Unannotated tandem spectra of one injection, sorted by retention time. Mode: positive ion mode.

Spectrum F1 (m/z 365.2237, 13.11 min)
93.0693	42
95.0849	56
107.0859	52
121.0999	55
123.1170	48
133.1007	42
147.1162	36
173.1325	44
241.1946	50
269.1903	49
287.2007	100
297.1830	40
315.1934	84
333.2065	41

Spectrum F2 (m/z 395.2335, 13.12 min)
119.0846	50
133.1032	38
159.1137	29
199.1452	28
227.1427	29
239.1794	70
249.1634	35
257.1878	35
267.1733	68
285.1831	100
295.1702	32
313.1779	54
345.2036	36
376.2582	39

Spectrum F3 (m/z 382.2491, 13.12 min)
109.1002	16
123.1150	32
135.1158	17
241.1927	23
269.1894	31
271.2009	14
287.1996	55
289.2126	14
297.1836	34
315.1945	99
316.1944	33
333.2053	100
334.2104	27
347.2166	27

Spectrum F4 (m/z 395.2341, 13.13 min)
119.0843	32
159.1147	28
161.1323	30
197.1301	29
199.1479	30
239.1788	64
249.1626	29
257.1884	29
267.1725	71
273.1479	27
285.1828	100
295.1676	32
313.1786	67
317.2105	30

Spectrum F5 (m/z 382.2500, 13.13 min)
107.0843	15
109.0989	13
123.1169	22
241.1949	17
269.1877	28
287.1995	58
288.2054	13
289.2178	15
297.1835	28
315.1929	97
316.1953	22
333.2044	100
334.2084	21
347.2207	21

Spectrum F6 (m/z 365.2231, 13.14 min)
93.0698	45
95.0859	45
107.0851	41
109.1008	41
121.1002	49
123.1163	52
133.1001	40
173.1313	42
241.1942	44
269.1892	54
287.1988	95
297.1824	46
315.1945	100
333.2053	43

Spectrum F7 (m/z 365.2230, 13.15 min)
93.0696	47
95.0852	54
107.0859	55
121.1006	49
123.1162	53
133.1007	41
135.1162	43
173.1312	43
241.1936	50
269.1902	56
287.1999	88
297.1837	56
315.1948	100
333.2064	42

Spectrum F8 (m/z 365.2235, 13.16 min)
81.0700	43
93.0693	45
95.0854	49
107.0849	48
109.1005	48
121.1007	44
123.1161	54
173.1316	44
241.1935	49
269.1888	57
287.1998	91
297.1831	48
315.1949	100
333.2052	48

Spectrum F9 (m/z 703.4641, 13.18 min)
303.2339	6
321.2424	12
333.2119	3
339.2520	100
340.2556	19
365.2300	7

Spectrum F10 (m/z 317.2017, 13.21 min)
67.0536	32
79.0536	21
81.0684	54
93.0704	32
95.0849	71
97.0638	21
105.0706	38
107.0868	34
119.0854	36
131.0838	33
133.1018	21
147.1151	32
151.0754	100
165.0908	39

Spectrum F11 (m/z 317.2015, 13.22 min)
69.0703	17
81.0690	28
93.0692	39
95.0855	51
105.0698	36
107.0849	36
109.1013	21
119.0860	34
121.1010	20
131.0833	16
133.0994	16
151.0737	100
161.1295	20
165.0896	34

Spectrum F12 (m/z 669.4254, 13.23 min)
273.2197	8
299.1996	8
317.2101	100
318.2130	19
335.2202	24
336.2236	5

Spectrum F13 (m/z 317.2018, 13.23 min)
69.0693	20
81.0695	29
91.0541	17
93.0698	28
95.0851	46
105.0692	25
107.0849	36
109.1019	23
119.0847	26
121.1013	24
131.0850	16
147.1161	16
151.0754	100
165.0896	32

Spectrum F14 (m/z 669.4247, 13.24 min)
273.2215	7
299.2005	9
317.2108	100
318.2129	21
335.2211	24
336.2267	5

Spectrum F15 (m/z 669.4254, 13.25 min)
273.2204	7
299.2000	9
317.2103	100
318.2142	20
335.2213	24
336.2264	5

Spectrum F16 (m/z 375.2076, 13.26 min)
67.0537	30
83.0492	57
95.0495	100
95.0853	11
119.0843	19
135.0793	14
173.1355	11
191.1442	33
201.1283	48
231.1324	10
269.1887	14
297.1842	12
315.1946	33
316.2000	13

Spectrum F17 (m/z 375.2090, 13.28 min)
67.0529	16
83.0475	54
95.0500	100
133.1036	13
175.1303	13
191.1406	32
201.1263	47
202.1364	17
233.1581	12
269.1936	12
293.1721	14
297.1778	16
302.1938	13
315.1964	29

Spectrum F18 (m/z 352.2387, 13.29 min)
81.0702	23
93.0683	31
95.0884	29
107.0838	28
109.1026	30
119.0857	34
121.1011	30
123.1162	26
147.1147	38
151.0772	34
253.1981	31
299.2001	65
317.2115	100
318.2118	33

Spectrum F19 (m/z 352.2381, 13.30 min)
93.0676	24
105.0707	25
107.0849	46
109.1012	48
119.0864	31
123.1164	31
133.1005	38
135.1154	24
147.1184	25
149.1323	30
151.0748	29
161.1301	31
299.1997	56
317.2098	100

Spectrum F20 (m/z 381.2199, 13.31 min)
81.0691	20
107.0848	17
123.1147	22
173.1363	16
241.1955	24
269.1874	36
287.1992	51
297.1847	34
315.1950	87
316.1942	17
319.2268	18
333.2064	100
334.2098	18
347.2226	28

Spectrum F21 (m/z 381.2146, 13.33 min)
81.0690	20
93.0696	20
99.0784	18
107.0868	20
109.1018	18
123.1163	20
167.0681	20
241.1973	19
269.1901	30
287.1990	64
297.1830	34
315.1936	100
333.2045	90
334.2105	21

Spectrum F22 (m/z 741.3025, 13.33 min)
123.1140	4
287.1886	4
301.2081	4
315.2065	6
317.1955	4
329.2077	5
347.2210	31
348.2179	7
363.0719	100
363.2134	7
364.0776	20
365.0591	5
377.0834	6
639.7036	4

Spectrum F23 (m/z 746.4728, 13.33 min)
333.2073	6
363.0750	3
365.2303	100
366.2355	25
367.2369	4
382.2614	21
383.2617	8

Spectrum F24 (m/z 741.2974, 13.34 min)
135.1065	4
273.1530	3
315.2046	4
329.2166	4
345.2227	4
347.2187	22
348.2289	5
348.2704	4
353.2170	3
362.0642	4
363.0740	100
363.2183	6
364.0753	18
741.3076	25

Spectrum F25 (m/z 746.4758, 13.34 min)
333.2047	7
339.2465	3
365.2318	100
366.2361	25
367.2433	5
382.2592	22
383.2600	5

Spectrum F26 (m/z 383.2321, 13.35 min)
109.1011	25
123.1167	28
127.1116	21
133.0991	18
173.1310	18
241.1970	19
269.1878	34
287.1982	56
297.1858	41
315.1949	96
316.1960	20
333.2059	100
334.2089	20
347.2223	22

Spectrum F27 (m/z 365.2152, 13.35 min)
81.0692	41
93.0698	53
95.0854	45
107.0849	51
121.1007	48
123.1158	56
133.0994	40
173.1311	55
185.1306	39
241.1960	51
269.1913	59
287.2003	100
297.1846	48
315.1961	91

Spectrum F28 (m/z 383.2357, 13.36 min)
107.0854	15
109.1009	23
123.1157	26
127.1123	17
241.1931	21
269.1886	26
287.2012	46
288.2068	15
297.1836	36
315.1927	99
316.1976	14
333.2052	100
334.2117	19
347.2220	23

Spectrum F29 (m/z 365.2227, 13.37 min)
81.0690	52
93.0699	54
95.0854	57
107.0849	69
121.1011	54
123.1160	59
133.1013	49
147.1165	51
173.1324	56
241.1916	55
269.1903	76
287.1986	94
297.1837	55
315.1941	100

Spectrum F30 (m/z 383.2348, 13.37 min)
95.0856	14
109.0997	20
121.0986	14
123.1157	19
127.1092	17
241.1926	22
269.1886	31
287.1999	48
297.1823	32
315.1953	100
316.1964	19
333.2057	90
334.2100	18
347.2216	24

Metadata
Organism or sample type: Eremophila abietina
MS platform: micrOTOF-Q II
Study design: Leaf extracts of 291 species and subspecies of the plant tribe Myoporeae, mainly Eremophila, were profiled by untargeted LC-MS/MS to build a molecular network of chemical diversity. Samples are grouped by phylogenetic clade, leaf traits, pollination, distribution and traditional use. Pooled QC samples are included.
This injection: setting: eremean; phylogenetic clade: h11; material: leaf extract
Title: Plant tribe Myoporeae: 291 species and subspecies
